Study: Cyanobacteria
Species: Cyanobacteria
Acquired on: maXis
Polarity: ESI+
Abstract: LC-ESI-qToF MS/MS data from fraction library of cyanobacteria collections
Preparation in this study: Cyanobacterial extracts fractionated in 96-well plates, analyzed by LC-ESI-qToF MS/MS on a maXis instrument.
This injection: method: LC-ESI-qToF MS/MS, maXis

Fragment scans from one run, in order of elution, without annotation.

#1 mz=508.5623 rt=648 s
over 40% at m/z 441.2828 469.3656 470.3633 506.5643.
10 to 40% at m/z 122.1038 217.0795 221.1394 256.2664 270.3143 292.0511 330.2380 344.8458 395.2806 423.4659 450.5197 505.5950 506.3696 506.5333.

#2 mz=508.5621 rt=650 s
over 40% at m/z 95.0846 113.1320 116.1045 184.8924 226.9501 243.1058 256.3026 284.3027 306.8903 307.8927 308.8749 371.3489 378.8387 440.1615 441.2897 443.2905 470.3629 490.5278.

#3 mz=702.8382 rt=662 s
over 40% at m/z 226.9501 362.9259 430.9124.
10 to 40% at m/z 158.9639 294.9311 431.9202 494.5576 498.8997 700.5021 700.6242.
up to 10% at m/z 154.0908 366.8929 366.9196 499.9384 533.4680 549.9031 566.8895 654.8702.

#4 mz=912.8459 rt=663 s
over 40% at m/z 494.5645.
10 to 40% at m/z 493.5462 495.5658.
up to 10% at m/z 106.9541 158.9654 226.9516 362.9181 418.2499 422.1749 437.8582 438.4985 441.2967 493.5815 496.5699 514.9174 641.1197 698.8480 840.8383.

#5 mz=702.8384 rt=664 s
over 40% at m/z 226.9516 430.9131.
10 to 40% at m/z 158.9644 291.1660 294.9367 362.9291 498.9040.
up to 10% at m/z 289.1318 294.8715 432.9295 443.7794 466.8087 472.9091 542.7944 566.8861 566.9381 634.8702 667.8917.

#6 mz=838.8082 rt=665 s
over 40% at m/z 226.9506 702.8741.
10 to 40% at m/z 158.9638 294.9398 362.9279 430.9105 494.5954 498.9006 566.8891 634.8754 835.4576.
up to 10% at m/z 200.9534 231.1016 437.1760 454.8633 701.7670 770.9398 792.7498.

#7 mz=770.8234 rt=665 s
over 40% at m/z 226.9514 498.8986.
10 to 40% at m/z 158.9633 227.9506 294.9417 362.9252 430.9124 499.9061 566.8917 634.8748 635.8734.
up to 10% at m/z 88.0109 254.2756 263.1269 319.1659 363.9296 530.8654 702.8687.

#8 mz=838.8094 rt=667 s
over 40% at m/z 226.9501 566.8860 702.8596.
10 to 40% at m/z 158.9643 227.9479 362.9207 430.9130 432.9160 498.8963 634.8766 704.8709 770.8591.
up to 10% at m/z 438.5021 567.9272 703.8696 703.9186 706.3869 773.7263.

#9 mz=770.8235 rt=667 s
over 40% at m/z 226.9510.
10 to 40% at m/z 158.9650 362.9266 430.9105 498.9017 566.8854 634.8773.
up to 10% at m/z 173.1702 251.2311 255.0279 267.1028 371.1866 431.9148 568.8907 568.9778 639.0701 702.8597 714.2430.

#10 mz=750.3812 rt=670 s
over 40% at m/z 709.3761 710.3779 711.3800.
10 to 40% at m/z 226.9529 712.3774 747.7226 747.8430.
up to 10% at m/z 294.1144 320.8701 378.3376 430.9190 494.5686 577.8949 610.9182 685.4448 709.7443 746.8411 748.5009.

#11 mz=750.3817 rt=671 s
over 40% at m/z 709.3773 710.3785.
10 to 40% at m/z 226.9491 494.5644 495.5670 567.8959 695.3448 711.3807 712.3797 746.8447.
up to 10% at m/z 262.1073 496.5714 541.8119 544.3444 627.4354 637.6974 662.4557 667.9639.

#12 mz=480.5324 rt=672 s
over 40% at m/z 168.2164 226.9503 228.2303 228.2655 253.8782 256.2963 261.1474 262.8678 270.3128 271.3184 285.3096 325.1737 433.0602 441.2950 442.2957 462.5262 467.1650 478.2947.

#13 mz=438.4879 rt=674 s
over 40% at m/z 145.1156 149.0234 158.9635 160.1250 163.1133 242.2838 243.9399 335.3079 371.1599 372.1681 389.9891 403.2597 405.4289.
10 to 40% at m/z 214.2487 341.3631 342.2242 389.1759 426.7213.

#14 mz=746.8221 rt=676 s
over 40% at m/z 709.3808.
10 to 40% at m/z 200.9516 226.9484 279.2409 496.5645 693.3477 710.3862 711.3652.
up to 10% at m/z 158.9634 172.1167 390.9578 444.8663 447.9024 456.8401 480.5534 495.5736 571.7682 704.8698.

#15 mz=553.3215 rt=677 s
over 40% at m/z 497.2800.
10 to 40% at m/z 498.2837 499.2786.
up to 10% at m/z 226.9505 254.2834 284.8070 336.9190 340.3619 420.8972 441.2209 441.2991 525.3456 532.5507 533.8697 550.3997 550.6262 551.3727 551.6271.

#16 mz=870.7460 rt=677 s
over 40% at m/z 226.9509 430.9145.
10 to 40% at m/z 158.9610 362.9262 432.9879 488.8278 488.8586 498.9016 522.5847 532.8539 566.8877 574.2665 592.2707 593.2816 594.2870 702.8633 705.5009 867.5562.

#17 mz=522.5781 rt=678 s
over 40% at m/z 184.8869 388.8578 520.5798.
10 to 40% at m/z 107.9734 116.1021 155.1799 270.3154 271.3195 312.3222 315.8743 318.8705 320.8597 321.8652 383.1032 388.9141 395.8332 439.4257 506.5468.

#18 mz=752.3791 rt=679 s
over 40% at m/z 709.3771 710.3842.
10 to 40% at m/z 149.0894 226.9485 430.9134 563.7205 710.4771 711.3801 712.3761 749.4933.
up to 10% at m/z 158.9645 229.0756 333.2020 336.9327 460.7994 546.5200 682.3047 750.6397.

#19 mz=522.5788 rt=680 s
over 40% at m/z 270.3145 520.5757.
10 to 40% at m/z 158.9623 184.8866 252.8701 286.3017 294.8855 294.9505 308.3414 320.8605 386.2402 388.8451 456.8476 457.8415 471.4889 476.9674 478.5336 486.2316.

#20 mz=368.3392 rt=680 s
over 40% at m/z 282.3129.
10 to 40% at m/z 283.2252 283.3165 308.3349 312.3263 326.3387 327.3445 328.3356 352.3607.
up to 10% at m/z 144.0983 152.0759 172.1105 184.8854 188.9867 190.8959 282.2780 284.3215 366.3580.

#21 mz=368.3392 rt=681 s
over 40% at m/z 282.3155 326.3407.
10 to 40% at m/z 308.3234 327.3458.
up to 10% at m/z 178.9852 184.8848 235.1302 252.8688 268.2940 283.3149 284.3250 298.3037 301.1646 320.9235 328.3394 330.9884 366.1793.

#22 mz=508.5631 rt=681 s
over 40% at m/z 268.3070 270.3144 282.3059 285.3261 303.1180 347.3315 386.9567 443.3047 505.5735 506.5093 506.5605.
10 to 40% at m/z 158.9660 175.9520 252.8704 288.7961 308.8976 442.6721 469.3265.

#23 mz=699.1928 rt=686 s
over 40% at m/z 158.9651 226.9520 362.9230 430.9142.
10 to 40% at m/z 100.0821 498.9044 561.9832 566.8856 634.8621 639.1890 697.4683.
up to 10% at m/z 90.9764 227.9584 363.9219 439.8684 540.0997 577.2981 697.5287.

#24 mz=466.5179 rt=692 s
over 40% at m/z 159.9771 175.1503 226.9516 228.2361 243.2916 256.2588 320.8714 346.0618 401.2064 464.5207.
10 to 40% at m/z 196.8942 242.2861 256.9709 352.8184 393.8206 422.0937 426.7640 463.4962.

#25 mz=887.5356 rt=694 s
over 40% at m/z 226.9501 591.2601 592.2628 609.2667.
10 to 40% at m/z 158.9634 362.9241 430.9122 494.5687 495.5710 532.2379 536.2490 549.2488 550.2637 559.2332 560.2328 593.2563 608.2647 610.2778.

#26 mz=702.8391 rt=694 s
over 40% at m/z 158.9636 226.9513 430.9135.
10 to 40% at m/z 294.9395 362.9248 498.9024.
up to 10% at m/z 227.9543 263.1660 284.8976 332.1282 431.9254 494.5626 499.8961 566.8918 634.8749 635.8909 698.9743 701.2172.

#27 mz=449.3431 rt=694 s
over 40% at m/z 381.2955.
10 to 40% at m/z 174.9406 224.1743 226.9475 228.2718 242.9218 243.9337 261.0200 308.8153 378.9083 380.1530 380.9878 381.3336 382.2997 385.0193 446.3167 446.4659.

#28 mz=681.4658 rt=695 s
over 40% at m/z 158.9682 226.9483 263.1369 269.1307 311.3037 339.3931 340.3398 367.2600 437.3223 443.8772 509.3938 566.9083 593.4161 634.8701 663.4671 677.4332 678.4564 679.4720.

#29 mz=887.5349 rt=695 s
over 40% at m/z 591.2587.
10 to 40% at m/z 226.9540 494.5706 503.2429 515.2491 531.2439 532.2559 549.2472 550.2512 559.2332 592.2659 608.2629 609.2728 610.2762 869.5580.
up to 10% at m/z 514.2420 548.2383 611.2762.

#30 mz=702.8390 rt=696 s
over 40% at m/z 226.9514 430.9143.
10 to 40% at m/z 116.9600 158.9641 159.9828 228.9563 362.9235 459.2224 494.5704 498.9044 566.8936.
up to 10% at m/z 227.9504 241.1336 312.9503 495.5703 513.5031 624.8590 634.8827.

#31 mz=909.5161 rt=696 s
over 40% at m/z 226.9510 555.2402 631.2610 632.2589.
10 to 40% at m/z 227.9553 362.9292 430.9149 494.5684 495.5695 537.2209 538.2361 566.8826 581.2140 587.2631 613.2468 634.8766 702.8636 770.8583.

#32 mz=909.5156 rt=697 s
over 40% at m/z 226.9506 494.5672 555.2379.
10 to 40% at m/z 158.9650 362.9247 498.8957 537.2282 539.2317 556.2491 566.8920 613.2463 631.2545 632.2633 633.2523 634.8795 636.8865 702.8685 770.8568.

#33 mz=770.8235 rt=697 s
over 40% at m/z 226.9523 498.9056.
10 to 40% at m/z 158.9613 362.9243 430.9174 499.9036 566.8849 634.8726 702.8661.
up to 10% at m/z 249.1609 344.9347 399.2002 433.2661 496.9282 567.9036 635.8672 703.8769 734.0313.

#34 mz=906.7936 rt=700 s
over 40% at m/z 226.9525.
10 to 40% at m/z 362.9253 494.5646 498.8964 537.2258 538.2358 555.2274 566.8882 581.2090 582.2106 625.2463 631.2477 632.2516 634.8795 702.8594 770.8499 904.5624.
up to 10% at m/z 555.2841.

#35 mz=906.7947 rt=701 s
over 40% at m/z 226.9513 537.2239 538.2232 631.2491.
10 to 40% at m/z 158.9615 362.9251 430.9166 494.5648 498.9015 539.2625 566.8854 581.2141 607.2486 625.2492 632.2505 634.8752 702.8728 903.5699.

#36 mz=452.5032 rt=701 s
over 40% at m/z 168.1368 178.9849 219.1806 226.2558 226.9488 259.0209 314.1824 320.8675 336.8526 381.3058 403.2892 407.3282 450.5063.

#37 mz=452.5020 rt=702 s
over 40% at m/z 158.9636 200.2377 208.9488 226.9525 227.1283 227.2483 228.2426 259.0178 261.0313 294.9354 318.8785 352.8228 384.0125 386.1881 386.3036 449.6873 450.2362 450.4558.

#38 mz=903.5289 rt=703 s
over 40% at m/z 226.9519.
10 to 40% at m/z 158.9642 362.9281 363.9265 395.8938 430.9102 503.2637 537.2330 538.2469 539.2551 565.2484 581.2082 625.2635 626.2786 631.2570 634.8818 702.8673 770.8486.

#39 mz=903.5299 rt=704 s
over 40% at m/z 226.9511.
10 to 40% at m/z 158.9635 362.9257 430.9103 495.5783 537.2360 538.2604 565.2441 566.8936 581.2283 607.2601 625.2711 626.2670 631.2409 634.8821 702.8689 770.8584 771.8364.

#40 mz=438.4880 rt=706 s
over 40% at m/z 116.1088 135.0821 214.2566 224.0373 260.8947 269.0753 300.8853 302.0257 429.6850 436.3905.

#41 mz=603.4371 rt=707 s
over 40% at m/z 226.9505 294.9377 601.4441.
10 to 40% at m/z 119.1562 158.9670 279.2168 291.1913 295.9599 301.2116 362.9222 366.8994 430.9134 488.9656 498.8984 547.5470 559.5629 566.8770 599.5638.

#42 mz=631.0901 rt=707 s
over 40% at m/z 158.9638 226.9498 362.9260 430.9076 498.8994.
10 to 40% at m/z 352.2284 431.9297 566.8793 624.4208 628.3982 628.9001.
up to 10% at m/z 207.1102 214.1437 226.7671 294.9424 337.0923 424.8975 429.8804.

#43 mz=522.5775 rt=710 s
over 40% at m/z 520.5805.
10 to 40% at m/z 184.8956 216.9361 226.9488 270.3140 282.3241 317.8990 320.8610 332.8369 342.4221 388.8544 390.8497 519.5762.
up to 10% at m/z 182.8956 270.2838 321.8647 471.0179 485.3631.

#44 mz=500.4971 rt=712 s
over 40% at m/z 226.9509.
10 to 40% at m/z 158.9639 227.9570 294.9348 362.9267 430.9102 497.5728.
up to 10% at m/z 90.9746 149.0629 172.1506 179.1059 200.0094 365.0507 388.8500 431.9153 453.2645 498.5119 498.5460.

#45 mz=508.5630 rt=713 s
over 40% at m/z 102.0872 246.8624 264.1254 270.3169 296.9756 362.7610 371.2907 443.1095 445.3875 478.5406 505.4548 506.5151 506.5610.
10 to 40% at m/z 506.3103.

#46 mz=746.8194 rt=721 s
over 40% at m/z 709.3809.
10 to 40% at m/z 226.9512 693.3483 710.3821.
up to 10% at m/z 158.9618 333.0685 353.1628 420.9009 430.9088 489.8489 494.5707 566.8923 653.2957 703.0020 711.3793 728.3837 744.5142 744.9355.

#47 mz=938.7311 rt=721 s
over 40% at m/z 226.9505.
10 to 40% at m/z 294.9443 362.9297 430.9142 634.8704 661.3152 663.3404 771.3779 800.8293.
up to 10% at m/z 158.9628 274.1726 371.1491 466.5432 542.2300 566.8859 666.5154 702.8616 860.4899.

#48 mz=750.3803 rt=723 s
over 40% at m/z 709.3796 710.3826 711.3789.
10 to 40% at m/z 712.3853.
up to 10% at m/z 219.8297 226.9510 362.9301 430.9130 476.9487 487.2094 494.5630 653.3196 693.3485 694.3419 695.3515 713.3926 747.4257 747.6880.

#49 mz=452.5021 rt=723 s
over 40% at m/z 158.9693 190.9768 198.2204 214.2177 227.2452 259.0300 316.9832 318.9352 362.9169 382.2903 389.3507 436.4842 450.7513.

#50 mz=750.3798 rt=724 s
over 40% at m/z 709.3802 710.3858 711.3791.
10 to 40% at m/z 712.3832.
up to 10% at m/z 158.9683 226.9499 362.9267 494.5648 653.3145 693.3520 694.3528 695.3486 696.3574 709.2017 713.3846 714.3834 746.8519 747.8463.

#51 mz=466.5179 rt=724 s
over 40% at m/z 226.9605 229.2750 234.1163 242.2430 242.2861 259.1294 265.9793 270.3148 293.2661 311.9537 364.9293 430.9197 463.4805 464.2993 464.5269.
10 to 40% at m/z 362.9171.

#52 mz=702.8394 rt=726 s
over 40% at m/z 158.9638 226.9518 430.9140.
10 to 40% at m/z 227.9579 294.9342 345.1636 362.9284 401.2217 431.9153 494.5652 498.9063 566.8926 634.8824.
up to 10% at m/z 146.1282 263.7098 289.1029 292.0200 699.5764.

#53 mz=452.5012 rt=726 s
over 40% at m/z 69.0232 93.0676 128.9518 135.0502 180.9870 226.2517 226.9518 228.2723 230.2495 254.2917 381.2957 385.2514 438.4821 449.2924 450.3073 450.3435.

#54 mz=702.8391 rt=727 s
over 40% at m/z 158.9640 226.9528 345.1602 430.9163.
10 to 40% at m/z 227.9538 289.1010 346.1614 362.9258 401.2264 431.9214 494.5684 498.9024.
up to 10% at m/z 147.1185 235.1293 294.9401 348.0858 350.2527 566.8901.

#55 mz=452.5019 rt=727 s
over 40% at m/z 144.9324 218.9167 226.2531 226.9560 254.2887 282.3176 362.9941 385.1847 430.9105.

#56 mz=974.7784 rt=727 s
over 40% at m/z 226.9518 362.9268.
10 to 40% at m/z 90.9788 158.9650 294.9412 430.9141 498.9123 566.8876 702.8608 770.8520 838.8418 839.8512.
up to 10% at m/z 228.2403 466.5439 554.4105 703.8528 705.8838 953.6716.

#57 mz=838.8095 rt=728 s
over 40% at m/z 226.9510.
10 to 40% at m/z 158.9616 294.9361 362.9262 430.9134 566.8883 634.8721 702.8693.
up to 10% at m/z 204.9660 226.1875 306.1700 467.8086 498.8995 674.1946 701.3729 703.8575 707.6120 770.8632.

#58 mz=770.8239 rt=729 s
over 40% at m/z 226.9512.
10 to 40% at m/z 158.9616 362.9294 417.0128 430.9114 473.0729 474.0836 498.9020 566.8891 634.8758.
up to 10% at m/z 345.1554 360.9458 395.9176 431.9108 499.9029 702.8591 767.6323 768.3240.

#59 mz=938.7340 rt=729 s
over 40% at m/z 226.9501 362.9228.
10 to 40% at m/z 494.5565 495.5663 570.8615 634.8755 770.8637 848.8073 885.8332 906.8679.
up to 10% at m/z 226.9095 311.3039 331.1969 397.1224 415.4149 463.8951 591.0043 838.8166.

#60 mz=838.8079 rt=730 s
over 40% at m/z 226.9522 430.9167 566.8934 702.8630.
10 to 40% at m/z 158.9630 294.9361 362.9257 498.9052 567.9057 634.8785 703.8744 770.8554 800.2950.
up to 10% at m/z 215.2476 225.1083 302.2094 430.9721 431.9200.

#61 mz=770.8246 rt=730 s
over 40% at m/z 226.9517 430.9130 498.9023.
10 to 40% at m/z 158.9661 227.9516 362.9325 417.0138 431.9229 473.0684 500.9011 549.1087 566.8891 634.8791 702.8688.
up to 10% at m/z 294.9385 345.1634 346.1579 494.5790.

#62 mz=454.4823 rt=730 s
over 40% at m/z 452.5178.
10 to 40% at m/z 162.9390 226.9577.
up to 10% at m/z 107.0493 182.9007 216.9212 227.2635 230.2407 256.2701 256.3084 283.2642 299.0104 363.9533 371.1576 407.3375 413.2656 443.7059 447.0958.

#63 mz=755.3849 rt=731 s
over 40% at m/z 710.3845 711.3803 712.3835.
10 to 40% at m/z 713.3840.
up to 10% at m/z 158.9637 226.9504 639.2725 654.3152 655.3168 694.3539 695.3487 696.3519 697.3462 709.3788 714.3880 751.4088 752.4047 753.4064.

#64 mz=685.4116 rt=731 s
over 40% at m/z 158.9659 226.9514 270.9688 369.7470 430.9130 567.8870 598.2886 615.0198 619.5278 665.4624 670.5810 681.4119 682.5242 683.4258.
10 to 40% at m/z 275.1159 363.9450 381.1351 679.2990.

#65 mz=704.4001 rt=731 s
over 40% at m/z 158.9647 226.9512 345.1619 362.9268 430.9143.
10 to 40% at m/z 147.1166 289.0978 346.1638 348.0853 361.1327 361.1692 401.2209 402.2187 417.1928 431.9103 494.5718 498.9014 566.8920.

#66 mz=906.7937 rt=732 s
over 40% at m/z 226.9515.
10 to 40% at m/z 158.9635 227.9586 228.9615 362.9249 430.9135 537.2535 539.2628 566.8892 567.8971 625.2650 634.8742 702.8607 770.8484 838.8312 903.5582 904.5686.
up to 10% at m/z 839.8602.

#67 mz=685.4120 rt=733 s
over 40% at m/z 226.9524 430.9115.

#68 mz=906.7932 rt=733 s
over 40% at m/z 226.9519.
10 to 40% at m/z 362.9250 430.9129 498.8986 504.2464 537.2626 565.2460 566.8909 582.2797 587.2573 625.2668 634.8772 702.8664 770.8553 903.5631 904.5568.
up to 10% at m/z 494.5606 538.2578.

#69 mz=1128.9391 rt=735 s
over 40% at m/z 466.5379.
10 to 40% at m/z 226.9536 467.5395.
up to 10% at m/z 227.9523 308.3347 420.8995 429.9639 430.9210 447.9038 468.5418 468.9214 638.3113 638.8344 732.7729 746.4838 855.8452 991.7785 1090.7710.

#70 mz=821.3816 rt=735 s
over 40% at m/z 685.4373 686.4382.
10 to 40% at m/z 158.9625 161.1081 430.9234 687.4441.
up to 10% at m/z 157.0895 159.1059 162.1386 226.9546 245.1161 292.9510 362.9248 446.8949 535.4467 566.8959 590.0499 817.6620.

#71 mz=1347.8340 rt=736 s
over 40% at m/z 685.4394 686.4426.
10 to 40% at m/z 687.4448.
up to 10% at m/z 90.9732 226.9558 362.9214 537.3546 544.9247 634.8738 664.4709 685.1880 688.4568 770.8499 806.1372 838.8329 923.5085 1017.3030 1282.8071.

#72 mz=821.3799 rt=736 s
over 40% at m/z 685.4369 686.4440.
10 to 40% at m/z 362.9273 687.4420.
up to 10% at m/z 146.0634 158.9647 161.1080 162.1175 163.1241 205.0752 226.9561 372.2526 388.8542 448.2513 478.9398 479.0225 489.3319 628.5176.

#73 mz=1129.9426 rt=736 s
over 40% at m/z 466.5360.
10 to 40% at m/z 226.9543 467.5420 468.5398.
up to 10% at m/z 369.1677 465.1025 465.1412 467.3588 469.5512 498.9004 515.8749 685.4361 686.4390 719.8666 964.7998 969.7706 1126.8087 1127.7786.

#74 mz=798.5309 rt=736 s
over 40% at m/z 136.1120 226.9526.
10 to 40% at m/z 137.1121 158.9640 362.9276 498.9043 566.8856 685.4296 686.4374.
up to 10% at m/z 242.9208 251.2584 252.8890 430.9142 592.8149 599.4952 663.4603 685.7716 796.8253.
